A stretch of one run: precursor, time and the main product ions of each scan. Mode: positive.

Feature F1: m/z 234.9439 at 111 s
peak_mz: [198.9388, 233.0827, 154.9540, 223.0224, 216.9428, 233.0557, 102.9204, 194.9396]
abundance: [100, 69, 55, 54, 45, 20, 13, 13]

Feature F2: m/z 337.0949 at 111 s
peak_mz: [335.1714, 317.1693, 319.1507, 83.0228, 153.0468, 277.1218, 261.0786, 215.1015, 292.9283, 150.9992, 333.6974, 134.0987, 173.0803, 321.1072]
abundance: [100, 68, 65, 62, 61, 55, 53, 52, 46, 28, 24, 12, 9, 9]

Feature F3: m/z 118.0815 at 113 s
peak_mz: [97.0070]
abundance: [100]

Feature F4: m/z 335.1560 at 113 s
peak_mz: [167.1029, 333.1451, 268.8759, 333.2604, 312.9302, 314.9166, 295.1231, 300.8736, 246.1620]
abundance: [100, 99, 91, 89, 82, 76, 66, 45, 42]

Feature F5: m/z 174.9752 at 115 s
peak_mz: [157.9998, 124.9483, 138.9633, 156.9701, 132.0166]
abundance: [100, 77, 72, 71, 58]

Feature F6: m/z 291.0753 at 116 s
peak_mz: [139.0384, 123.0420, 166.0653, 151.0371, 284.0524, 160.0597, 249.0786, 158.9268, 188.0772, 161.0584, 163.0351, 165.0556, 124.0466, 207.0551]
abundance: [100, 65, 56, 44, 30, 29, 23, 22, 22, 20, 20, 19, 18, 13]

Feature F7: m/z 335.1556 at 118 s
peak_mz: [258.8868, 253.9955, 300.9138, 254.8704, 331.6567, 233.0821, 310.8385, 312.0317, 225.0449, 255.9536, 319.0105, 287.1346, 284.9001]
abundance: [100, 99, 98, 95, 86, 73, 68, 65, 62, 60, 59, 45, 17]

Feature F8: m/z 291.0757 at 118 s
peak_mz: [139.0419, 165.0564, 123.0409, 147.0448, 161.0655, 143.0496, 147.0697, 121.0256, 259.1092, 220.8889, 230.8796, 250.9129, 194.0833]
abundance: [100, 85, 47, 30, 23, 19, 17, 16, 12, 12, 12, 10, 9]

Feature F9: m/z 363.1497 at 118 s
peak_mz: [181.0473, 156.9989, 102.0906, 312.0295, 319.2132, 183.0829, 201.0759, 258.1177, 331.1408, 315.2067, 269.0872, 264.1074, 205.0971, 248.9397, 167.0650, 314.9863, 135.1044, 145.8274]
abundance: [100, 96, 93, 84, 79, 78, 78, 71, 59, 52, 48, 46, 39, 37, 32, 26, 13, 13]

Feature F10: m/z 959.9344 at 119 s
peak_mz: [643.3969, 791.7355, 484.0883, 837.4047, 445.1020, 494.8630, 451.4813, 639.9156, 555.8781, 784.7875, 923.0193, 743.0186, 585.1975, 658.9589, 767.6459, 680.6136, 91.9847, 175.1255, 357.0200]
abundance: [100, 86, 83, 80, 78, 73, 68, 64, 58, 48, 45, 43, 41, 35, 30, 20, 14, 14, 14]

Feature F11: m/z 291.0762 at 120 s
peak_mz: [139.0368, 123.0496, 173.8913, 207.0630, 165.0524, 211.2492, 254.9221, 147.0448, 170.0560, 169.0532, 163.0332, 165.0314, 252.0527, 227.9568, 124.0335, 267.0580, 141.0956, 268.9523, 260.9403, 248.9389, 166.0691, 189.0629]
abundance: [100, 28, 17, 16, 15, 14, 14, 14, 13, 12, 12, 12, 12, 11, 11, 10, 10, 10, 10, 9, 8, 8]

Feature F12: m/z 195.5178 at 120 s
peak_mz: [176.9795, 186.0159, 193.0211, 177.9801, 109.0995, 175.9562, 133.0828, 179.0105, 83.0466, 158.9770, 174.0238, 177.1910, 184.0123, 151.0350]
abundance: [100, 69, 45, 27, 27, 25, 25, 25, 23, 23, 18, 15, 6, 5]

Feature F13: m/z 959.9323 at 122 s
peak_mz: [656.4511, 782.5551, 247.9283, 426.3245, 343.1106, 383.1454, 682.9330, 557.2598, 768.6416, 948.5538]
abundance: [100, 93, 76, 70, 69, 54, 33, 32, 18, 16]

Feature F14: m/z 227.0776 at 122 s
peak_mz: [139.0456, 151.0490, 210.9774, 205.0651, 144.0231, 84.9594, 177.0165, 126.0968, 144.0447, 163.0276, 137.0332, 140.0389, 165.0049, 169.0673, 125.0335, 185.9263, 183.0231, 126.0325, 202.1777, 209.0509, 145.0187, 198.9337, 208.0500]
abundance: [100, 97, 95, 85, 83, 82, 82, 80, 77, 72, 70, 62, 62, 60, 55, 55, 52, 47, 45, 33, 32, 28, 27]

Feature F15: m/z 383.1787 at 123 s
peak_mz: [215.0899, 259.1172, 185.0759, 133.0829, 217.1053, 359.2449, 97.0282, 173.0810, 171.0621, 273.0210, 229.1281, 260.1199, 284.1729, 218.0639, 355.2097, 326.8809]
abundance: [100, 69, 50, 36, 35, 35, 29, 28, 28, 28, 27, 22, 21, 20, 19, 15]

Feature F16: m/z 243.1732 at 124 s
peak_mz: [86.0960, 102.0911, 177.0647, 182.0677, 164.0006, 137.0568, 161.0330, 232.0912, 193.1360, 155.1302, 227.0219, 240.0284, 89.8595, 162.0139]
abundance: [100, 94, 67, 66, 60, 57, 51, 47, 46, 37, 34, 24, 10, 10]

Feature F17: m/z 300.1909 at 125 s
peak_mz: [283.1751, 133.0847, 284.1793, 177.1128, 89.0577]
abundance: [100, 19, 15, 10, 6]

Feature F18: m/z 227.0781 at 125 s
peak_mz: [211.0681, 140.0446, 144.0506, 138.0430, 158.0444, 174.0525, 150.0335, 225.0711, 121.0311, 147.0516, 205.0409, 111.0405, 182.0718, 188.0607, 192.9381, 189.0553, 125.0370, 206.0745, 217.0358, 141.0477, 145.0189, 192.0363, 199.0275, 207.1099, 171.0589, 182.0477, 188.9716, 160.9449]
abundance: [100, 71, 54, 52, 49, 46, 44, 44, 41, 40, 39, 38, 38, 37, 35, 35, 33, 33, 32, 31, 31, 31, 31, 29, 28, 22, 16, 7]

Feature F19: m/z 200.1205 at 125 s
peak_mz: [154.1213, 112.1108, 155.1215, 95.0860, 176.9849, 152.9498, 177.9826, 182.9803, 194.9905]
abundance: [100, 57, 27, 22, 21, 18, 17, 13, 8]

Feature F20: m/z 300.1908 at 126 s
peak_mz: [283.1749, 133.0842, 284.1783, 177.1116]
abundance: [100, 16, 10, 9]

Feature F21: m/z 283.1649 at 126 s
peak_mz: [133.0847, 177.1100, 89.0582, 239.1454, 195.1242, 90.0609, 178.1143, 134.0874, 221.1405, 251.0807]
abundance: [100, 48, 43, 17, 13, 7, 7, 6, 5, 4]

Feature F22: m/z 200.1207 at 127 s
peak_mz: [154.1216, 95.0826, 155.1265, 167.0928, 182.1185, 177.9821, 182.9837, 175.9773, 197.0391]
abundance: [100, 24, 23, 17, 17, 12, 12, 11, 9]

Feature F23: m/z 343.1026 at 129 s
peak_mz: [275.0506, 249.0463, 314.8871, 171.1078, 170.9934, 297.0391, 341.2699, 330.0716, 283.1733, 184.2220]
abundance: [100, 87, 86, 85, 84, 76, 65, 64, 59, 21]

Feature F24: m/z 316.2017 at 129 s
peak_mz: [102.0898, 242.9097, 174.0217, 250.9427, 200.1306, 123.1203, 191.0906, 254.9531, 263.0922, 158.1225, 225.0945, 89.0592, 314.1946, 266.0890, 219.0775, 198.0837, 297.9202, 209.0873, 284.8783]
abundance: [100, 40, 34, 33, 29, 28, 27, 26, 25, 25, 25, 24, 23, 22, 22, 18, 9, 8, 6]

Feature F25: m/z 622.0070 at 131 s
peak_mz: [331.9472, 548.7689, 475.9909, 351.9539, 413.9709, 473.9108, 247.9304, 208.9603, 541.0260, 525.1563, 287.9502, 307.9562, 452.1393, 522.8760, 545.1618, 176.1051, 265.9380, 206.9691, 533.5631, 269.9353, 253.1601, 415.9932, 232.9211, 333.9557, 540.0997, 277.1811, 506.1247, 246.9202, 533.0324, 540.0280, 452.1026, 496.5157, 585.1462, 268.9210, 310.0081, 525.7781]
abundance: [100, 75, 65, 64, 61, 57, 53, 47, 47, 47, 46, 45, 45, 41, 41, 40, 37, 36, 36, 35, 35, 35, 34, 34, 34, 34, 34, 33, 33, 33, 33, 30, 30, 30, 30, 30]

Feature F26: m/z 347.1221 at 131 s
peak_mz: [185.0799, 153.0539, 186.0822, 154.0562, 276.9372]
abundance: [100, 24, 19, 6, 5]

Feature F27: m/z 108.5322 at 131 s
peak_mz: [98.5112, 98.5875, 98.6335, 91.6939]
abundance: [100, 16, 16, 5]

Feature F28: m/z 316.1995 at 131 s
peak_mz: [159.0760, 151.0415, 264.9202, 187.0240, 265.0611, 268.0745, 190.8894, 298.8758, 299.8660, 118.0827, 123.1161, 184.1727, 283.2631, 259.2724, 137.0370, 170.0524]
abundance: [100, 88, 87, 81, 79, 79, 75, 68, 68, 60, 60, 54, 46, 26, 16, 15]

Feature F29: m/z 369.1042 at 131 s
peak_mz: [192.0151, 102.0565, 325.1888, 167.0703, 283.1364, 321.1139, 207.0555, 357.2143, 289.0521, 335.1715, 234.1738, 310.0432]
abundance: [100, 94, 82, 77, 67, 55, 54, 49, 40, 36, 35, 25]

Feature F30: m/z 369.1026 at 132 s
peak_mz: [312.0802, 367.0287, 304.1227, 367.1914, 137.0544, 314.8859, 167.0563, 199.1761, 329.9515, 351.8975, 362.0191, 284.8479, 133.0828, 337.0182, 147.1110, 340.1408, 346.9991]
abundance: [100, 85, 84, 79, 76, 69, 64, 64, 55, 53, 53, 52, 48, 48, 47, 31, 10]

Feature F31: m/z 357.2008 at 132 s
peak_mz: [89.0600, 145.0816, 343.9341, 265.0942, 177.1075, 101.0560, 133.0755, 328.9185, 313.1938, 249.0032, 328.8770, 336.8750, 340.2225, 355.1826, 338.8738, 195.1227, 295.1682, 208.1177, 264.1141]
abundance: [100, 71, 49, 48, 42, 41, 41, 40, 38, 36, 32, 28, 28, 26, 21, 20, 20, 18, 8]

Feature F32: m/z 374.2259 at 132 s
peak_mz: [357.2121, 189.1115, 358.2147, 359.2162, 145.0860, 251.1487, 163.1004, 372.2065, 225.1512, 263.0458, 195.0687, 358.9038, 357.1670, 141.0590, 293.1972, 366.8580, 177.1162, 332.0807, 339.1971, 147.0789]
abundance: [100, 16, 15, 10, 10, 9, 8, 7, 6, 6, 6, 6, 5, 5, 5, 5, 5, 5, 4, 4]

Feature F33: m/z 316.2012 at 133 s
peak_mz: [227.0925, 102.0886, 209.0778, 281.0998, 171.8512, 230.9278, 184.1711, 260.0585, 105.0293, 221.0805, 255.1695, 95.0841, 123.1102, 296.9212, 297.1075, 298.8902, 251.0576, 299.1926, 167.2143, 284.1967]
abundance: [100, 91, 80, 68, 64, 64, 59, 58, 55, 50, 50, 50, 50, 45, 44, 38, 36, 22, 13, 10]

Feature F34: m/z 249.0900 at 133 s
peak_mz: [233.0869, 227.0868, 181.0371, 211.0698, 197.0711, 144.0420, 159.0444, 207.0559, 151.0491, 161.0116, 245.0362, 154.0568, 161.0413, 158.0392, 186.0106, 216.0685, 137.0061, 146.0419, 229.2190, 165.0460, 143.0745, 232.0264, 166.0338, 201.0032, 100.9873, 131.0331, 215.0995, 157.0147, 163.0317, 159.0216, 189.0453, 201.0441, 141.0551, 171.0684, 111.0368, 215.0205]
abundance: [100, 32, 29, 28, 27, 23, 19, 19, 18, 16, 16, 16, 15, 15, 15, 15, 14, 14, 14, 14, 13, 13, 12, 12, 12, 12, 11, 10, 10, 8, 8, 8, 8, 8, 8, 7]

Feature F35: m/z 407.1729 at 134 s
peak_mz: [375.1552, 289.1006, 267.0662, 158.1185, 405.1762, 334.8588, 304.8991, 388.8732, 167.0673, 231.1156, 346.1481, 256.8916, 335.8590, 352.8664, 359.2442, 388.8997, 370.8792, 368.8412, 324.9207, 297.8386, 398.0538]
abundance: [100, 67, 65, 55, 55, 52, 49, 49, 47, 47, 45, 41, 38, 30, 29, 29, 26, 25, 20, 16, 15]

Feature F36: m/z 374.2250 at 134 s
peak_mz: [357.2105, 358.2115, 133.0843, 269.1613, 357.2789, 207.1328, 374.2292, 329.8886, 145.0845, 195.1078, 199.0574, 252.8702, 243.1360, 101.0556, 372.2791]
abundance: [100, 18, 14, 7, 7, 6, 6, 5, 5, 5, 5, 5, 5, 5, 4]

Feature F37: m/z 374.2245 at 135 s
peak_mz: [357.2107, 358.2145, 249.0968, 202.0639, 89.0610, 359.2133, 177.1117, 133.0837, 284.8573, 330.1624, 333.0524, 315.1166, 329.0945, 341.2042, 279.0416, 160.9893, 249.1347, 339.1931]
abundance: [100, 28, 27, 24, 13, 11, 11, 10, 10, 9, 9, 9, 8, 8, 8, 8, 8, 5]

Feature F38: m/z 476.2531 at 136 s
peak_mz: [259.1171, 427.2168, 303.1442, 249.0990, 215.0902, 195.1204, 428.2216, 260.1164, 153.0529, 233.0847, 321.1526, 171.0676, 304.1446, 365.1746, 281.1010, 197.0824, 109.0288, 133.0862, 151.0957, 347.1641, 167.0701, 429.2222, 185.0805, 409.2113, 251.0862, 277.1277, 87.0435, 107.0684, 178.1164, 459.2495, 125.0573, 178.0645, 261.1311, 217.1046, 227.0946, 239.1566]
abundance: [100, 95, 87, 54, 45, 24, 23, 19, 16, 16, 16, 15, 13, 12, 12, 10, 9, 9, 8, 8, 8, 7, 7, 6, 6, 6, 6, 6, 6, 6, 5, 5, 5, 5, 5, 5]

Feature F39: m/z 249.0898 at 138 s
peak_mz: [233.0834, 207.0515, 189.0440, 196.0639, 99.0470, 168.0533, 167.0441, 144.0446, 161.0112, 181.0622, 161.0736, 181.0353, 174.0532, 154.1277, 118.0247, 145.0163, 158.0418, 202.0091, 183.0558, 211.0720, 205.0340, 125.0365, 187.0623, 95.0297, 236.0878, 217.0356, 146.0445, 171.0643, 231.0524, 180.0516, 229.9992, 206.0416, 166.0545, 123.1220, 188.0681, 200.9980]
abundance: [100, 40, 39, 38, 25, 24, 23, 21, 21, 20, 19, 19, 19, 18, 18, 18, 17, 16, 16, 15, 15, 15, 15, 14, 14, 13, 12, 12, 12, 11, 11, 10, 10, 10, 9, 9]

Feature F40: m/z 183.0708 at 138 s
peak_mz: [161.0648, 139.0490, 170.0640, 147.0500, 97.9720, 141.9561, 126.0455, 159.9627, 131.9741, 142.9860, 125.9850, 132.9677, 165.0782, 177.9761, 125.9598, 95.1053, 100.9888, 175.0429, 145.0160, 130.9646, 166.9885]
abundance: [100, 35, 12, 12, 11, 11, 10, 10, 8, 8, 8, 8, 8, 7, 7, 7, 6, 6, 6, 6, 5]

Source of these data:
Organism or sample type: Homo sapiens
Mass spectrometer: maXis
Clinical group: healthy
Extract: ethanol-water 1:1
Material: facial skin swab
Method: C18 reverse phase, ESI positive, maXis
Dataset: Shiseido skin samples
Keywords: skin, beauty products
